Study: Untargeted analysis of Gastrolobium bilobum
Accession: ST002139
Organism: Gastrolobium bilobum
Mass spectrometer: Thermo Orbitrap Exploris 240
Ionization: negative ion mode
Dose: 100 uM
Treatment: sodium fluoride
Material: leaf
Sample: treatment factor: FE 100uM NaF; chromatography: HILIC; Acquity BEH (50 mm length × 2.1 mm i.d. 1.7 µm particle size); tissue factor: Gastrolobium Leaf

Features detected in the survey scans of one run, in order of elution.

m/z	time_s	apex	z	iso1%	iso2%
388.0918	74	6.4e4	-	-	-
461.1666	74	1.9e5	-	-	-
188.9331	74	1.5e5	-	-	-
192.9287	74	1.5e5	-	-	-
547.1571	74	6.4e4	-	-	-
377.1090	74	5.5e4	-	-	-
394.0988	74	6.5e4	-	-	-
231.9376	74	5.1e4	-	-	-
506.1878	74	9.5e4	-	-	-
335.8910	74	8.2e4	-	-	-
568.2610	74	6.0e4	-	-	-
145.9417	74	5.1e4	-	-	-
68.9959	75	7.4e4	-	-	-
451.1376	75	6.7e4	-	-	-
171.9469	75	6.6e4	-	-	-
180.8996	75	1.7e5	-	-	-
258.9159	75	1.4e5	-	-	-
199.8869	75	8.0e4	-	-	-
159.8868	75	7.5e4	-	-	-
175.9812	75	5.7e4	-	-	-
188.9493	75	7.0e4	-	-	-
136.9098	75	5.2e4	-	-	-
189.0768	75	3.8e5	1	9	-
197.8898	75	2.6e5	-	-	-
349.8672	75	9.5e4	-	-	-
458.1517	75	6.5e4	-	-	-
153.9000	75	6.3e4	-	-	-
281.0514	75	3.1e5	-	-	-
423.1793	75	7.5e4	-	-	-
338.8593	75	6.4e4	-	-	-
450.1981	75	3.0e5	1	32	-
323.1349	75	8.3e4	-	-	-
250.0430	75	8.3e4	-	-	-
326.8300	75	5.1e4	-	-	-
386.8412	75	1.7e5	1	20	-
170.8709	75	1.1e5	-	-	-
68.9958	75	7.8e4	-	-	-
285.9086	75	6.6e4	-	-	-
387.1340	76	3.6e5	-	-	-
336.8588	76	2.1e5	-	-	-
307.8561	76	6.4e4	-	-	-
182.8967	76	5.5e4	-	-	-
437.1274	76	2.2e5	1	22	-
172.8679	76	7.6e4	-	-	-
195.8553	76	5.5e4	-	-	-
390.8703	76	5.0e4	-	-	-
359.1115	76	3.0e5	1	15	35
245.9842	76	1.6e5	-	-	-
161.0819	76	1.5e5	-	-	-
388.1353	76	8.9e4	-	-	-
190.8883	76	6.8e4	-	-	-
68.9958	76	8.3e4	-	-	-
487.1243	76	5.7e4	-	-	-
159.8787	76	5.4e4	-	-	-
188.8877	77	5.1e4	-	-	-
360.0549	77	4.1e5	-	-	-
120.0288	77	2.5e5	-	-	-
283.0419	77	8.4e4	-	-	-
185.0067	77	6.9e4	-	-	-
103.0036	77	6.1e5	-	-	-
441.1614	77	3.9e5	1	27	15
157.8719	77	1.2e5	-	-	-
227.0592	77	7.6e4	-	-	-
201.9970	77	1.1e5	-	-	-
121.0326	77	6.0e4	-	-	-
105.0103	77	4.0e5	-	-	-
284.0356	77	2.3e5	-	-	-
444.1720	77	8.4e4	-	-	-
179.0384	77	5.4e4	-	-	-
311.0627	77	1.2e5	-	-	-
308.0623	77	8.0e4	-	-	-
218.9508	77	6.8e4	-	-	-
361.0584	77	5.7e4	-	-	-
448.1542	77	5.1e4	-	-	-
352.0796	77	1.8e5	-	-	-
362.8747	77	1.8e5	1	28	-
257.0281	77	1.7e5	-	-	-
284.9316	77	9.0e4	-	-	-
121.0323	77	7.1e4	-	-	-
303.0218	77	6.8e4	-	-	-
427.1816	77	5.2e4	-	-	-
93.0079	78	4.8e5	-	-	-
350.0730	78	4.0e5	1	17	-
288.9653	78	3.3e5	-	-	-
410.0515	78	1.1e5	-	-	-
519.1719	78	9.6e4	-	-	-
273.0017	78	7.3e4	-	-	-
217.9475	78	1.4e5	-	-	-
66.0098	78	1.1e5	-	-	-
388.8900	78	8.0e4	-	-	-
310.9473	78	7.8e4	-	-	-
61.0205	78	7.5e4	-	-	-
208.9220	78	5.9e4	-	-	-
533.1872	78	5.4e4	-	-	-
217.9707	78	5.4e4	-	-	-
120.0293	78	5.0e5	1	16	-
291.0358	78	1.7e5	-	-	-
289.9687	78	1.1e5	-	-	-
290.9722	78	1.0e5	-	-	-
216.9155	78	9.6e4	-	-	-
301.0153	78	4.0e5	1	26	-
297.0465	78	3.5e5	1	34	15
73.0295	78	3.2e5	-	-	-
433.2080	78	2.6e5	1	26	-
505.2290	78	1.2e5	1	43	-
235.9186	78	6.9e4	-	-	-
176.8174	78	5.9e4	-	-	-
194.9886	78	5.1e4	-	-	-
216.9441	78	5.5e5	-	-	-
206.9153	78	3.8e5	-	-	-
461.1666	78	1.5e5	-	-	-
214.9178	78	1.3e5	-	-	-
231.0122	78	1.3e5	-	-	-
379.8642	78	5.2e4	-	-	-
233.9357	78	1.8e5	-	-	-
257.9474	78	1.8e5	-	-	-
208.9123	78	1.3e5	-	-	-
258.0312	78	6.7e4	-	-	-
478.1568	78	1.5e5	-	-	-
60.0172	78	9.4e4	-	-	-
68.9958	78	9.3e4	-	-	-
276.9563	78	5.9e4	-	-	-
295.0307	79	5.5e5	1	15	-
59.0138	79	3.7e5	-	-	-
269.9109	79	1.2e5	1	31	33
241.8842	79	1.0e5	-	-	-
74.0329	79	5.7e4	-	-	-
172.9543	79	5.5e4	-	-	-
311.9236	79	5.5e4	-	-	-
381.0311	79	5.1e4	-	-	-
189.0041	79	3.9e5	-	-	-
297.0372	79	3.2e5	1	17	-
242.8922	79	1.6e5	-	-	-
274.9496	79	7.0e4	-	-	-
186.0560	79	1.8e5	-	-	-
277.8609	79	1.5e5	-	-	-
161.0092	79	1.4e5	-	-	-
297.8691	79	1.2e5	-	-	-
279.8580	79	1.1e5	-	-	-
199.9418	79	8.7e4	-	-	-
197.8080	79	8.6e4	-	-	-
243.8813	79	8.5e4	-	-	-
177.0629	79	5.1e4	-	-	-
255.8221	79	4.7e5	-	-	-
261.8924	79	1.9e5	-	-	-
291.1352	79	1.8e5	-	-	-
299.8662	79	1.2e5	-	-	-
61.0205	79	9.5e4	-	-	-
185.9261	79	9.4e4	-	-	-
244.8891	79	9.3e4	-	-	-
283.0308	79	8.7e4	-	-	-
232.7639	79	8.0e4	-	-	-
195.8110	79	7.4e4	-	-	-
227.8685	79	7.0e4	-	-	-
296.9304	79	5.2e4	-	-	-
315.8847	79	5.1e4	-	-	-
357.8804	79	5.1e4	-	-	-
257.8192	79	4.5e5	-	-	-
245.1295	79	2.3e5	-	-	-
259.8162	79	1.7e5	-	-	-
263.8893	79	1.2e5	-	-	-
199.8050	79	5.2e4	-	-	-
194.9061	79	9.1e4	-	-	-
227.0031	79	5.1e4	-	-	-
159.0299	79	3.5e5	1	11	-
370.0991	79	2.1e5	1	20	-
192.8996	79	1.1e5	-	-	-
204.9352	79	5.3e4	-	-	-
353.1090	80	1.2e5	-	-	-
138.8602	80	1.0e5	-	-	-
242.0519	80	6.2e4	-	-	-
189.0768	80	2.9e5	-	-	-
427.1613	80	1.3e5	-	-	-
170.8333	80	1.2e5	-	-	-
178.8152	80	7.9e4	-	-	-
216.9935	80	7.2e4	-	-	-
188.8876	80	7.0e4	-	-	-
195.8552	80	6.6e4	-	-	-
314.1094	80	2.5e5	1	16	-
214.9964	80	1.9e5	-	-	-
492.1721	80	1.8e5	1	25	-
351.0570	80	9.3e4	-	-	-
307.0172	80	5.9e4	-	-	-
297.1192	80	1.7e5	-	-	-
205.9942	80	1.1e5	-	-	-
287.0904	80	8.1e4	-	-	-
166.8332	80	8.0e4	-	-	-
242.0154	80	4.8e5	-	-	-
341.8354	80	1.3e5	-	-	-
311.1348	80	9.1e4	-	-	-
68.0142	80	6.5e4	-	-	-
172.8305	80	6.1e4	-	-	-
482.7894	80	5.5e4	-	-	-
249.9421	80	5.4e4	-	-	-
208.0614	80	5.0e4	-	-	-
224.0048	80	3.1e5	-	-	-
437.1220	80	1.9e5	1	22	37
141.8681	80	1.4e5	-	-	-
366.8571	80	8.9e4	-	-	-
348.8590	80	8.0e4	-	-	-
